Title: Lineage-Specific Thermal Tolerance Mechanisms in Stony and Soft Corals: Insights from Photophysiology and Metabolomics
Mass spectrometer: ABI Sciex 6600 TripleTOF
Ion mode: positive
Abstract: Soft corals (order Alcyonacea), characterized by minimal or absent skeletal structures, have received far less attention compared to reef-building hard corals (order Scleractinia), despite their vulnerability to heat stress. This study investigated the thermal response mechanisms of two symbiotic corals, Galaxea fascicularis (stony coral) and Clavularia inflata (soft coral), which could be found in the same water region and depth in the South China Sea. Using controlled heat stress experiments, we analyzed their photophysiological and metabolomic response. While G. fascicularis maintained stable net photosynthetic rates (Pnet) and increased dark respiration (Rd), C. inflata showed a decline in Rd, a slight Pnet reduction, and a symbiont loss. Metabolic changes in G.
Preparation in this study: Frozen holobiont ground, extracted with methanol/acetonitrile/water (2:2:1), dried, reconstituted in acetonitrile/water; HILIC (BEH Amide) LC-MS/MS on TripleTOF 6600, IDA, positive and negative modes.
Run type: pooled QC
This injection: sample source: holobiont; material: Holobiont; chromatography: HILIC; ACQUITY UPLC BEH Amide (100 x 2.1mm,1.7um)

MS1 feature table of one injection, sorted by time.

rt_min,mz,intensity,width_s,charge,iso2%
1.86,345.336,1.2e6,4,-,-
1.88,529.371,2.3e6,7,-,-
1.88,187.098,2.3e6,87,-,-
1.88,128.107,2.3e6,83,-,-
1.88,171.117,2.2e6,7,-,-
1.88,283.129,2.0e6,26,-,-
1.88,524.416,1.6e6,4,-,-
1.88,654.453,1.3e6,6,-,-
1.88,627.535,1.3e6,11,-,-
1.88,537.302,1.1e6,5,-,-
1.89,239.179,1.2e7,6,1,-
1.89,313.274,9.4e6,8,1,-
1.89,229.195,8.9e6,7,1,-
1.89,535.288,8.4e6,7,1,-
1.89,542.332,6.4e6,6,-,-
1.89,331.227,6.1e6,7,1,-
1.89,549.246,4.8e6,7,1,-
1.89,515.319,4.8e6,5,-,-
1.89,282.119,4.7e6,6,-,-
1.89,282.279,4.4e6,5,-,-
1.89,91.054,4.2e6,9,-,-
1.89,175.148,3.5e6,7,-,-
1.89,213.164,3.4e6,5,-,-
1.89,105.070,3.3e6,7,-,-
1.89,586.555,3.1e6,9,-,-
1.89,135.067,2.8e6,100,-,-
1.89,137.082,2.7e6,84,-,-
1.89,347.222,2.5e6,5,-,-
1.89,331.284,2.4e6,6,-,-
1.89,161.132,2.4e6,7,-,-
1.89,163.148,2.0e6,4,-,-
1.89,169.101,1.9e6,7,-,-
1.89,605.570,1.9e6,7,-,-
1.89,348.311,1.9e6,3,-,-
1.89,780.634,1.8e6,8,1,-
1.89,119.086,1.8e6,9,-,-
1.89,133.076,1.8e6,81,-,-
1.89,81.070,1.8e6,9,-,-
1.89,95.086,1.8e6,9,-,-
1.89,555.328,1.7e6,7,-,-
1.89,510.363,1.6e6,4,-,-
1.89,261.221,1.5e6,10,-,-
1.89,117.070,1.5e6,7,-,-
1.89,201.127,1.4e6,3,-,-
1.89,121.101,1.3e6,5,-,-
1.89,185.132,1.3e6,8,-,-
1.89,806.613,1.2e6,5,-,-
1.89,88.112,1.1e6,6,-,-
1.90,371.145,1.5e7,7,1,-
1.90,215.179,1.2e7,6,1,-
1.90,530.333,6.2e6,7,1,-
1.90,493.280,5.4e6,7,1,-
1.90,241.195,4.8e6,7,-,-
1.90,275.201,4.7e6,7,-,-
1.90,244.263,4.2e6,4,-,-
1.90,173.132,4.0e6,7,-,-
1.90,626.460,3.4e6,7,-,-
1.90,353.269,3.3e6,8,-,-
1.90,730.344,2.9e6,3,-,-
1.90,159.117,2.8e6,7,-,-
1.90,501.398,2.7e6,16,-,-
1.90,230.140,2.5e6,71,-,-
1.90,587.229,2.5e6,10,-,-
1.90,131.086,2.4e6,7,-,-
1.90,173.082,2.4e6,88,-,-
1.90,145.101,2.3e6,9,-,-
1.90,511.290,2.0e6,7,-,-
1.90,355.113,1.9e6,26,-,-
1.90,345.206,1.8e6,6,-,-
1.90,158.071,1.7e6,48,-,-
1.90,157.101,1.7e6,5,-,-
1.90,339.119,1.6e6,5,-,-
1.90,773.624,1.6e6,15,-,-
1.90,431.166,1.4e6,12,-,-
1.90,798.312,1.1e6,5,-,-
1.91,259.205,1.0e7,7,1,-
1.91,88.514,5.0e6,24,-,-
1.91,494.405,3.5e6,4,-,-
1.91,161.082,3.5e6,93,-,-
1.91,150.077,2.5e6,38,-,-
1.91,172.087,1.9e6,90,-,-
1.91,590.463,1.8e6,5,-,-
1.91,187.148,1.8e6,9,-,-
1.91,357.155,1.7e6,48,-,-
1.91,201.113,1.5e6,20,-,-
1.92,766.619,1.1e7,9,1,-
1.92,740.559,8.7e6,21,-,-
1.92,774.597,8.6e6,23,-,-
1.92,796.584,3.8e6,4,1,-
1.92,612.445,3.7e6,7,1,-
1.92,804.619,1.9e6,23,-,-
1.93,772.579,8.8e6,22,-,-
1.93,604.566,4.3e6,9,-,-
1.93,519.182,2.5e6,37,-,-
1.93,748.574,2.4e6,18,-,-
1.93,757.594,1.9e6,26,-,-
1.93,476.306,1.9e6,10,-,-
1.93,812.295,1.7e6,22,-,-
1.93,87.400,1.6e6,29,-,-
1.93,216.077,1.1e6,4,-,-
